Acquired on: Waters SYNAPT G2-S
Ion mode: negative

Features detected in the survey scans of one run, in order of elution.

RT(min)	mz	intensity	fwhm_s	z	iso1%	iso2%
0.52	456.897	5.1e2	27	-	-	-
0.52	238.870	4.1e2	54	-	-	-
0.52	784.733	3.5e2	14	-	-	-
0.52	642.743	3.0e2	9	-	-	-
0.52	734.725	2.7e2	8	-	-	-
0.52	592.801	2.6e2	10	-	-	-
0.52	323.862	2.1e2	8	-	-	-
0.52	696.768	2.1e2	10	-	-	-
0.52	624.806	1.8e2	10	-	-	-
0.54	397.859	3.8e2	18	-	-	-
0.54	582.773	3.2e2	9	-	-	-
0.54	246.885	3.1e2	21	-	-	-
0.54	502.899	2.6e2	11	-	-	-
0.54	550.839	2.4e2	8	-	-	-
0.54	342.872	2.4e2	7	-	-	-
0.54	628.780	2.4e2	18	-	-	-
0.54	261.847	2.3e2	8	-	-	-
0.54	261.892	1.9e2	12	-	-	-
0.54	246.920	1.8e2	7	-	-	-
0.54	236.870	1.8e2	11	-	-	-
0.56	718.747	4.4e2	23	-	-	-
0.56	467.856	3.6e2	12	-	-	-
0.56	352.919	2.9e2	25	-	-	-
0.56	152.915	2.8e2	13	-	-	-
0.56	164.915	2.7e2	24	-	-	-
0.56	497.818	2.6e2	10	-	-	-
0.56	806.692	2.1e2	10	-	-	-
0.59	340.872	5.1e2	11	-	-	-
0.59	322.913	3.1e2	12	-	-	-
0.59	322.902	2.8e2	10	-	-	-
0.59	580.775	2.5e2	21	-	-	-
0.59	328.884	2.5e2	8	-	-	-
0.59	792.754	2.3e2	10	-	-	-
0.59	410.858	2.2e2	7	-	-	-
0.59	718.762	2.2e2	9	-	-	-
0.59	496.887	2.1e2	14	-	-	-
0.60	248.900	3.9e2	17	-	-	-
0.60	407.850	3.6e2	18	-	-	-
0.60	274.885	3.3e2	13	-	-	-
0.60	535.843	3.0e2	12	-	-	-
0.60	508.875	2.6e2	16	-	-	-
0.60	390.890	2.5e2	18	-	-	-
0.62	385.874	4.2e2	11	-	-	-
0.62	529.790	3.0e2	38	-	-	-
0.62	456.901	2.9e2	9	-	-	-
0.62	86.977	2.7e2	20	-	-	-
0.62	489.799	2.3e2	20	-	-	-
0.62	576.861	2.0e2	24	-	-	-
0.62	474.834	1.5e2	8	-	-	-
0.64	512.850	4.8e2	11	-	-	-
0.64	151.915	3.6e2	22	-	-	-
0.64	458.877	2.4e2	9	-	-	-
0.64	326.835	2.4e2	13	-	-	-
0.65	376.882	5.2e2	17	-	-	-
0.65	660.860	3.3e2	27	-	-	-
0.65	330.914	3.2e2	17	-	-	-
0.65	598.848	3.0e2	8	-	-	-
0.65	316.876	2.6e2	7	-	-	-
0.65	634.763	2.4e2	14	-	-	-
0.65	164.896	1.9e2	14	-	-	-
0.67	596.844	3.2e2	19	-	-	-
0.67	390.897	3.0e2	8	-	-	-
0.67	176.929	2.4e2	15	-	-	-
0.67	494.909	2.2e2	17	-	-	-
0.69	166.867	6.1e2	7	-	-	-
0.69	166.924	4.4e2	8	-	-	-
0.69	264.851	3.8e2	6	-	-	-
0.69	322.847	3.2e2	9	-	-	-
0.69	504.862	3.1e2	11	-	-	-
0.69	784.697	3.0e2	6	-	-	-
0.69	514.790	3.0e2	27	-	-	-
0.69	168.865	2.3e2	6	-	-	-
0.69	436.876	2.2e2	9	-	-	-
0.69	444.890	1.9e2	11	-	-	-
0.71	388.837	5.3e2	17	-	-	-
0.71	104.954	4.9e2	8	-	-	-
0.71	240.929	4.6e2	8	-	-	-
0.71	222.850	4.1e2	4	-	-	-
0.71	220.854	3.8e2	6	-	-	-
0.71	456.824	3.8e2	12	-	-	-
0.71	232.916	3.6e2	10	-	-	-
0.71	320.851	3.4e2	11	-	-	-
0.71	308.915	3.1e2	7	-	-	-
0.71	390.837	3.0e2	15	-	-	-
0.71	185.877	2.7e2	4	-	-	-
0.71	578.867	2.5e2	13	-	-	-
0.71	646.855	2.5e2	7	-	-	-
0.71	310.858	2.4e2	6	-	-	-
0.71	488.797	2.0e2	8	-	-	-
0.71	491.798	1.9e2	10	-	-	-
0.71	229.873	1.8e2	12	-	-	-
0.72	129.976	7.3e2	6	-	-	-
0.72	510.877	4.6e2	10	-	-	-
0.72	170.944	3.7e2	9	-	-	-
0.72	191.946	3.4e2	7	-	-	-
0.72	134.865	3.3e2	13	-	-	-
0.72	132.868	2.7e2	6	-	-	-
0.72	248.860	2.0e2	12	-	-	-
0.74	376.903	4.6e2	7	-	-	-
0.74	510.816	2.5e2	8	-	-	-
0.74	432.835	2.5e2	8	-	-	-
0.74	508.840	1.7e2	6	-	-	-
0.77	618.795	3.5e2	8	-	-	-
0.77	544.826	2.6e2	6	-	-	-
0.77	114.989	2.0e2	7	-	-	-
0.77	284.928	1.8e2	7	-	-	-
0.79	376.882	6.2e2	7	-	-	-
0.79	566.808	6.0e2	10	-	-	-
0.79	666.734	3.0e2	28	-	-	-
0.80	444.863	5.7e2	6	-	-	-
0.80	167.918	3.9e2	16	-	-	-
0.80	211.908	3.6e2	32	-	-	-
0.80	550.807	3.3e2	18	-	-	-
0.80	180.913	2.7e2	37	-	-	-
0.80	118.967	2.3e2	6	-	-	-
0.82	278.858	7.2e2	4	-	-	-
0.82	155.874	6.3e2	4	-	-	-
0.82	157.872	6.3e2	3	-	-	-
0.82	234.868	6.0e2	5	-	-	-
0.82	323.854	5.9e2	4	-	-	-
0.82	279.856	5.8e2	5	-	-	-
0.82	196.904	5.3e2	6	-	-	-
0.82	152.002	4.6e2	6	-	-	-
0.82	151.923	3.1e2	5	-	-	-
0.82	102.971	2.9e2	7	-	-	-
0.82	292.890	2.5e2	26	-	-	-
0.82	385.190	2.4e2	12	-	-	-
0.82	182.954	2.1e2	10	-	-	-
0.82	264.856	1.9e2	10	-	-	-
0.82	183.913	1.7e2	7	-	-	-
0.84	435.856	7.0e2	10	-	-	-
0.84	303.847	7.0e2	10	-	-	-
0.84	385.872	6.7e2	5	-	-	-
0.84	178.881	4.9e2	4	-	-	-
0.84	341.865	4.5e2	8	-	-	-
0.84	417.843	4.2e2	8	-	-	-
0.84	256.909	3.8e2	23	-	-	-
0.84	461.774	3.7e2	10	-	-	-
0.84	225.869	1.9e2	6	-	-	-
0.85	240.870	5.3e2	5	-	-	-
0.85	242.872	2.2e2	5	-	-	-
0.85	349.852	1.5e2	13	-	-	-
0.87	172.958	7.9e2	8	-	-	-
0.87	254.906	4.0e2	6	-	-	-
0.87	159.894	2.5e2	10	-	-	-
0.89	466.887	6.9e2	11	-	-	-
0.89	602.860	6.0e2	7	-	-	-
0.89	351.251	5.0e2	25	-	-	-
0.89	262.927	3.8e2	7	-	-	-
0.89	616.823	2.8e2	6	-	-	-
0.89	555.212	2.0e2	6	-	-	-
0.89	416.891	1.8e2	4	-	-	-
0.91	534.874	8.2e2	7	-	-	-
0.91	536.883	6.3e2	7	-	-	-
0.91	388.911	6.2e2	8	-	-	-
0.91	358.935	5.3e2	7	-	-	-
0.91	162.969	5.2e2	8	-	-	-
0.91	308.916	5.0e2	8	-	-	-
0.91	646.854	4.4e2	5	-	-	-
0.91	170.945	4.0e2	6	-	-	-
0.91	570.891	3.6e2	6	-	-	-
0.91	292.985	3.5e2	8	-	-	-
0.91	594.846	3.2e2	6	-	-	-
0.91	459.191	3.2e2	8	-	-	-
0.91	444.888	3.1e2	8	-	-	-
0.91	157.012	2.8e2	8	-	-	-
0.91	616.842	2.7e2	7	-	-	-
0.91	487.224	2.3e2	6	-	-	-
0.92	442.893	8.1e2	7	-	-	-
0.92	796.832	8.0e2	6	-	-	-
0.92	240.928	6.8e2	7	-	-	-
0.92	494.909	6.7e2	6	-	-	-
0.92	860.841	6.4e2	5	-	-	-
0.92	502.902	6.1e2	7	-	-	-
0.92	254.927	5.9e2	14	-	-	-
0.92	562.896	5.9e2	6	-	-	-
0.92	104.954	5.4e2	7	-	-	-
0.92	864.821	5.2e2	5	-	-	-
0.92	760.817	5.2e2	6	-	-	-
0.92	932.805	5.2e2	5	-	-	-
0.92	222.961	5.1e2	10	-	-	-
0.92	626.872	5.1e2	5	-	-	-
0.92	682.801	4.6e2	6	-	-	-
0.92	397.860	4.4e2	20	-	-	-
0.92	320.924	4.0e2	10	-	-	-
0.92	670.846	3.6e2	6	-	-	-
0.92	624.842	3.4e2	8	-	-	-
0.92	750.793	3.1e2	5	-	-	-
0.92	676.833	3.0e2	7	-	-	-
0.92	354.924	2.9e2	5	-	-	-
0.92	738.831	2.8e2	5	-	-	-
0.92	557.790	2.8e2	8	-	-	-
0.92	468.896	2.5e2	7	-	-	-
0.95	176.929	6.1e2	8	-	-	-
0.95	526.868	4.6e2	8	-	-	-
0.95	252.937	3.8e2	8	-	-	-
0.95	186.940	3.6e2	23	-	-	-
0.95	597.776	3.5e2	6	-	-	-
0.95	178.051	2.9e2	26	-	-	-
0.95	317.880	2.5e2	10	-	-	-
0.95	582.845	1.9e2	6	-	-	-
0.97	274.884	4.9e2	8	-	-	-
0.97	342.871	4.6e2	12	-	-	-
0.97	376.904	3.8e2	13	-	-	-
0.97	420.811	3.6e2	8	-	-	-
0.97	322.914	3.3e2	9	-	-	-
0.97	634.797	3.3e2	15	-	-	-
0.99	478.842	4.9e2	7	-	-	-
0.99	614.817	3.2e2	6	-	-	-
0.99	784.735	2.7e2	22	-	-	-
0.99	716.742	2.4e2	12	-	-	-
0.99	206.898	2.1e2	11	-	-	-
1.00	476.842	7.2e2	6	-	-	-
1.00	404.879	6.8e2	5	-	-	-
1.00	596.810	6.7e2	6	-	-	-
1.00	266.909	6.3e2	4	-	-	-
1.00	474.848	6.1e2	6	-	-	-
1.00	198.922	6.1e2	5	-	-	-
1.00	542.836	5.9e2	6	-	-	-
1.00	336.893	5.7e2	5	-	-	-
1.00	544.830	5.4e2	9	-	-	-
1.00	650.865	5.3e2	12	-	-	-
1.00	384.881	4.5e2	7	-	-	-
1.00	366.868	3.9e2	7	-	-	-
1.00	610.819	3.7e2	4	-	-	-
1.00	320.851	3.5e2	15	-	-	-
1.00	308.890	3.3e2	7	-	-	-
1.00	140.900	3.3e2	5	-	-	-
1.00	410.859	3.2e2	11	-	-	-
1.00	546.835	2.8e2	6	-	-	-
1.00	540.817	2.7e2	8	-	-	-
1.00	702.781	2.1e2	9	-	-	-
1.02	248.905	8.0e2	7	-	-	-
1.02	162.905	7.0e2	4	-	-	-
1.02	196.921	6.8e2	24	-	-	-
1.02	332.878	5.3e2	14	-	-	-
1.02	388.872	4.8e2	8	-	-	-
1.02	400.867	4.6e2	18	-	-	-
1.02	482.821	4.1e2	12	-	-	-
1.02	576.859	4.1e2	19	-	-	-
1.02	160.923	4.0e2	7	-	-	-
1.02	368.867	4.0e2	5	-	-	-
1.02	422.818	3.9e2	10	-	-	-
1.02	158.979	3.8e2	14	-	-	-
1.02	372.900	3.6e2	8	-	-	-
1.02	152.915	3.4e2	14	-	-	-
1.02	294.886	3.2e2	13	-	-	-
1.02	472.827	2.8e2	8	-	-	-
1.02	424.820	2.7e2	7	-	-	-
1.02	712.735	2.7e2	8	-	-	-
1.02	566.778	2.6e2	5	-	-	-
1.02	498.788	2.3e2	8	-	-	-
1.02	114.989	2.0e2	13	-	-	-
1.02	782.691	1.8e2	10	-	-	-
1.04	444.867	7.7e2	13	-	-	-
1.04	440.887	7.3e2	14	-	-	-
1.04	320.886	7.1e2	12	-	-	-
1.04	186.874	6.8e2	15	-	-	-
1.04	340.834	6.2e2	10	-	-	-
1.04	408.821	6.1e2	8	-	-	-
1.04	102.949	5.6e2	12	-	-	-
1.04	208.960	4.4e2	7	-	-	-
1.04	544.793	4.0e2	13	-	-	-
1.04	456.860	3.7e2	16	-	-	-
1.04	620.767	3.6e2	6	-	-	-
1.04	180.912	3.6e2	38	-	-	-
1.04	174.993	3.4e2	11	-	-	-
1.04	261.892	3.4e2	9	-	-	-
1.04	476.807	3.1e2	12	-	-	-
1.04	316.891	2.9e2	9	-	-	-
1.04	732.782	2.7e2	7	-	-	-
1.04	644.845	2.5e2	11	-	-	-
1.04	467.855	2.4e2	8	-	-	-
1.04	164.916	2.0e2	10	-	-	-
1.04	668.727	1.9e2	10	-	-	-
1.05	376.883	6.0e2	12	-	-	-
1.05	362.851	5.4e2	24	-	-	-
1.05	524.845	4.7e2	13	-	-	-
1.05	308.899	4.6e2	6	-	-	-
1.05	328.902	4.4e2	11	-	-	-
1.05	560.794	4.1e2	10	-	-	-
1.05	428.899	3.8e2	33	-	-	-
1.05	462.874	3.6e2	19	-	-	-
1.05	396.890	3.2e2	24	-	-	-
1.05	260.915	2.6e2	19	-	-	-
1.05	102.972	2.6e2	40	-	-	-
1.05	462.776	2.5e2	10	-	-	-
1.05	530.863	2.5e2	6	-	-	-
1.05	165.903	2.3e2	24	-	-	-
1.07	528.824	6.3e2	11	-	-	-
1.07	508.874	5.5e2	6	-	-	-
1.07	492.809	5.2e2	15	-	-	-
1.07	664.795	4.5e2	14	-	-	-
1.07	331.880	4.0e2	26	-	-	-
1.07	192.910	3.2e2	16	-	-	-
1.07	168.907	3.0e2	13	-	-	-
1.07	420.843	3.0e2	12	-	-	-
1.07	598.852	2.9e2	27	-	-	-
1.07	718.853	2.4e2	16	-	-	-
1.07	412.799	2.2e2	8	-	-	-
1.09	262.892	3.9e2	19	-	-	-
1.09	182.955	3.2e2	6	-	-	-
1.09	385.874	2.9e2	9	-	-	-
1.09	218.983	2.9e2	54	-	-	-
1.09	183.913	2.5e2	13	-	-	-
1.09	352.861	2.1e2	12	-	-	-
1.11	670.815	4.8e2	27	-	-	-
1.11	178.949	4.1e2	11	-	-	-
1.11	490.802	3.6e2	11	-	-	-
1.11	156.895	3.1e2	38	-	-	-
1.11	592.834	3.0e2	16	-	-	-
1.11	452.859	2.6e2	6	-	-	-
1.11	558.786	2.4e2	10	-	-	-
1.11	722.829	2.4e2	14	-	-	-
1.11	222.901	2.3e2	7	-	-	-
1.11	176.959	2.0e2	7	-	-	-
1.11	261.846	1.9e2	8	-	-	-
1.11	654.790	1.9e2	8	-	-	-
1.11	436.878	1.8e2	9	-	-	-
1.13	262.854	5.1e2	11	-	-	-
1.13	388.911	3.2e2	6	-	-	-
1.13	568.807	3.0e2	8	-	-	-
1.13	232.916	2.9e2	9	-	-	-
1.13	499.824	2.7e2	12	-	-	-
1.13	648.758	2.4e2	7	-	-	-
1.13	356.836	1.8e2	8	-	-	-
1.15	322.911	4.1e2	14	-	-	-
1.15	514.790	4.0e2	10	-	-	-
1.15	476.835	2.6e2	9	-	-	-
1.17	322.864	5.6e2	20	-	-	-
1.17	290.885	4.2e2	22	-	-	-
1.17	444.874	4.0e2	10	-	-	-
1.17	426.861	3.6e2	29	-	-	-
1.17	536.840	3.6e2	20	-	-	-
1.17	239.871	2.5e2	5	-	-	-
1.17	494.908	1.9e2	10	-	-	-
1.19	459.194	3.0e2	27	-	-	-
1.19	308.895	2.7e2	11	-	-	-
1.19	157.872	2.0e2	11	-	-	-
1.19	161.894	1.8e2	8	-	-	-
1.20	392.885	3.8e2	18	-	-	-
1.20	292.986	3.1e2	19	-	-	-
1.20	431.837	3.0e2	26	-	-	-
1.20	604.818	2.8e2	13	-	-	-
1.20	286.844	2.5e2	23	-	-	-
1.20	535.847	2.2e2	11	-	-	-
1.22	786.735	3.3e2	18	-	-	-
1.22	317.880	2.9e2	11	-	-	-
1.22	252.937	2.6e2	8	-	-	-
1.22	384.875	2.2e2	30	-	-	-
1.22	504.862	2.2e2	10	-	-	-
1.22	360.875	2.2e2	19	-	-	-
1.22	497.819	2.1e2	27	-	-	-
1.22	520.844	1.8e2	6	-	-	-
1.24	156.895	2.8e2	20	-	-	-
1.24	558.797	2.1e2	6	-	-	-
1.24	838.756	2.0e2	15	-	-	-
1.24	244.877	2.0e2	4	-	-	-
1.24	134.865	1.8e2	10	-	-	-
1.24	792.853	1.7e2	9	-	-	-
1.25	592.873	4.6e2	9	-	-	-
1.25	534.877	4.3e2	8	-	-	-
1.25	132.905	3.4e2	27	-	-	-
1.25	626.776	2.9e2	25	-	-	-
1.25	158.893	2.2e2	14	-	-	-
1.25	716.752	2.2e2	14	-	-	-
1.25	262.927	1.9e2	8	-	-	-
1.25	848.696	1.6e2	10	-	-	-
1.27	602.827	7.8e2	19	-	-	-
1.27	178.051	3.5e2	16	-	-	-
1.27	628.780	2.6e2	27	-	-	-
1.27	722.826	2.1e2	8	-	-	-
1.27	598.749	1.8e2	10	-	-	-
1.29	245.893	3.4e2	35	-	-	-
1.29	238.869	3.0e2	15	-	-	-
1.29	160.922	2.0e2	10	-	-	-
1.29	686.812	1.6e2	8	-	-	-
1.32	342.869	3.9e2	9	-	-	-
1.32	582.777	3.4e2	20	-	-	-
1.32	162.968	3.1e2	34	-	-	-
1.32	452.864	2.5e2	16	-	-	-
1.32	318.951	2.4e2	13	-	-	-
1.32	529.790	2.3e2	18	-	-	-
1.33	290.892	6.9e2	22	-	-	-
1.33	400.866	3.7e2	47	-	-	-
1.33	240.869	3.3e2	10	-	-	-
1.33	724.866	2.6e2	23	-	-	-
1.33	648.824	2.2e2	17	-	-	-
1.33	230.881	2.1e2	10	-	-	-
1.33	291.886	2.0e2	10	-	-	-
1.35	399.867	3.8e2	34	-	-	-
1.35	340.871	3.7e2	14	-	-	-
1.35	398.897	3.0e2	10	-	-	-
1.35	482.853	2.2e2	14	-	-	-
1.37	352.918	5.5e2	29	-	-	-
1.37	248.900	3.8e2	50	-	-	-
1.37	211.908	3.8e2	12	-	-	-
1.37	560.793	2.6e2	7	-	-	-
1.37	592.834	2.3e2	9	-	-	-
1.37	408.823	2.3e2	14	-	-	-
